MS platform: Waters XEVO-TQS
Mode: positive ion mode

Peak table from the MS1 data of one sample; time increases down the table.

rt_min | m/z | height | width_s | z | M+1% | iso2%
3.89 | 194.965 | 2.5e6 | 35 | - | - | -
3.89 | 150.011 | 2.5e6 | 33 | - | - | -
3.89 | 226.726 | 2.4e6 | 24 | - | - | -
3.89 | 234.795 | 2.4e6 | 45 | - | - | -
3.93 | 74.123 | 7.6e6 | 14 | - | - | -
3.93 | 144.184 | 6.6e6 | 12 | - | - | -
3.93 | 73.803 | 6.5e6 | 35 | - | - | -
3.93 | 73.995 | 5.8e6 | 20 | - | - | -
3.93 | 280.642 | 5.8e6 | 18 | - | - | -
3.93 | 73.739 | 4.6e6 | 39 | - | - | -
3.93 | 161.090 | 4.5e6 | 41 | - | - | -
3.93 | 160.898 | 3.8e6 | 49 | - | - | -
3.93 | 194.197 | 3.6e6 | 106 | - | - | -
3.93 | 150.075 | 3.5e6 | 47 | - | - | -
3.93 | 149.307 | 3.3e6 | 10 | - | - | -
3.93 | 88.213 | 3.3e6 | 37 | - | - | -
3.93 | 148.859 | 3.3e6 | 53 | - | - | -
3.93 | 195.221 | 3.1e6 | 49 | - | - | -
3.93 | 113.893 | 3.1e6 | 45 | - | - | -
3.93 | 295.561 | 3.0e6 | 45 | - | - | -
3.93 | 114.149 | 2.9e6 | 73 | - | - | -
3.93 | 170.759 | 2.8e6 | 51 | - | - | -
3.93 | 236.651 | 2.8e6 | 14 | - | - | -
3.93 | 150.139 | 2.8e6 | 22 | - | - | -
3.93 | 113.765 | 2.7e6 | 12 | - | - | -
3.93 | 118.248 | 2.6e6 | 65 | - | - | -
3.93 | 194.581 | 2.5e6 | 12 | - | - | -
3.93 | 114.341 | 2.5e6 | 18 | - | - | -
3.93 | 114.277 | 2.4e6 | 18 | - | - | -
3.93 | 148.602 | 2.4e6 | 18 | - | - | -
3.93 | 129.071 | 2.1e6 | 20 | - | - | -
3.96 | 100.380 | 5.7e6 | 18 | - | - | -
3.96 | 88.149 | 4.2e6 | 22 | - | - | -
3.96 | 178.572 | 4.1e6 | 124 | - | - | -
3.96 | 149.819 | 3.5e6 | 39 | - | - | -
3.96 | 131.120 | 3.5e6 | 10 | - | - | -
3.96 | 117.800 | 3.4e6 | 18 | - | - | -
3.96 | 130.800 | 3.3e6 | 16 | - | - | -
3.96 | 260.023 | 3.0e6 | 10 | - | - | -
3.96 | 117.864 | 3.0e6 | 49 | - | - | -
3.96 | 149.883 | 2.9e6 | 22 | - | - | -
3.96 | 280.834 | 2.7e6 | 59 | - | - | -
3.96 | 128.750 | 2.7e6 | 27 | - | - | -
3.96 | 222.436 | 2.3e6 | 16 | - | - | -
3.99 | 260.216 | 4.1e6 | 10 | - | - | -
3.99 | 295.497 | 3.8e6 | 84 | - | - | -
3.99 | 113.829 | 3.2e6 | 18 | - | - | -
3.99 | 236.587 | 2.7e6 | 22 | - | - | -
3.99 | 260.088 | 2.6e6 | 16 | - | - | -
3.99 | 102.238 | 2.4e6 | 22 | - | - | -
3.99 | 149.755 | 2.0e6 | 14 | - | - | -
4.03 | 352.803 | 4.4e6 | 10 | - | - | -
4.03 | 353.123 | 3.7e6 | 16 | - | - | -
4.03 | 353.315 | 3.5e6 | 59 | - | - | -
4.03 | 130.992 | 3.1e6 | 12 | - | - | -
4.03 | 616.966 | 2.9e6 | 22 | - | - | -
4.03 | 182.414 | 2.7e6 | 37 | - | - | -
4.03 | 150.331 | 2.3e6 | 18 | - | - | -
4.03 | 344.159 | 2.1e6 | 10 | - | - | -
4.06 | 352.739 | 3.5e6 | 14 | - | - | -
4.06 | 194.005 | 3.1e6 | 84 | - | - | -
4.06 | 160.834 | 3.0e6 | 35 | - | - | -
4.06 | 324.951 | 2.6e6 | 18 | - | - | -
4.06 | 283.459 | 2.3e6 | 22 | - | - | -
4.10 | 122.667 | 3.6e6 | 86 | - | - | -
4.10 | 123.307 | 3.5e6 | 47 | - | - | -
4.10 | 182.158 | 2.6e6 | 41 | - | - | -
4.10 | 160.642 | 2.4e6 | 12 | - | - | -
4.13 | 109.154 | 3.0e6 | 22 | - | - | -
4.13 | 371.307 | 2.8e6 | 14 | - | - | -
4.13 | 109.218 | 2.7e6 | 22 | - | - | -
4.13 | 371.115 | 1.7e6 | 10 | - | - | -
4.16 | 179.212 | 4.2e6 | 41 | - | - | -
4.16 | 178.764 | 3.3e6 | 45 | - | - | -
4.16 | 73.547 | 3.1e6 | 37 | - | - | -
4.16 | 295.945 | 2.4e6 | 16 | - | - | -
4.16 | 196.758 | 2.3e6 | 14 | - | - | -
4.16 | 109.282 | 2.2e6 | 20 | - | - | -
4.16 | 101.853 | 1.9e6 | 18 | - | - | -
4.20 | 179.148 | 4.2e6 | 33 | - | - | -
4.20 | 109.090 | 3.7e6 | 18 | - | - | -
4.20 | 109.026 | 3.6e6 | 20 | - | - | -
4.20 | 179.276 | 3.6e6 | 24 | - | - | -
4.20 | 178.828 | 3.5e6 | 33 | - | - | -
4.20 | 108.770 | 3.2e6 | 14 | - | - | -
4.20 | 108.898 | 3.2e6 | 20 | - | - | -
4.20 | 178.700 | 3.1e6 | 35 | - | - | -
4.20 | 108.962 | 3.0e6 | 14 | - | - | -
4.20 | 108.834 | 2.8e6 | 22 | - | - | -
4.20 | 251.187 | 2.3e6 | 14 | - | - | -
4.23 | 179.084 | 4.0e6 | 18 | - | - | -
4.23 | 196.950 | 3.3e6 | 12 | - | - | -
4.23 | 179.340 | 3.0e6 | 16 | - | - | -
4.23 | 324.759 | 2.5e6 | 29 | - | - | -
4.23 | 108.706 | 2.2e6 | 16 | - | - | -
4.23 | 283.331 | 1.9e6 | 16 | - | - | -
4.27 | 221.924 | 4.4e6 | 124 | - | - | -
4.27 | 160.770 | 3.4e6 | 20 | - | - | -
4.27 | 178.956 | 3.2e6 | 29 | - | - | -
4.30 | 171.080 | 5.7e6 | 71 | - | - | -
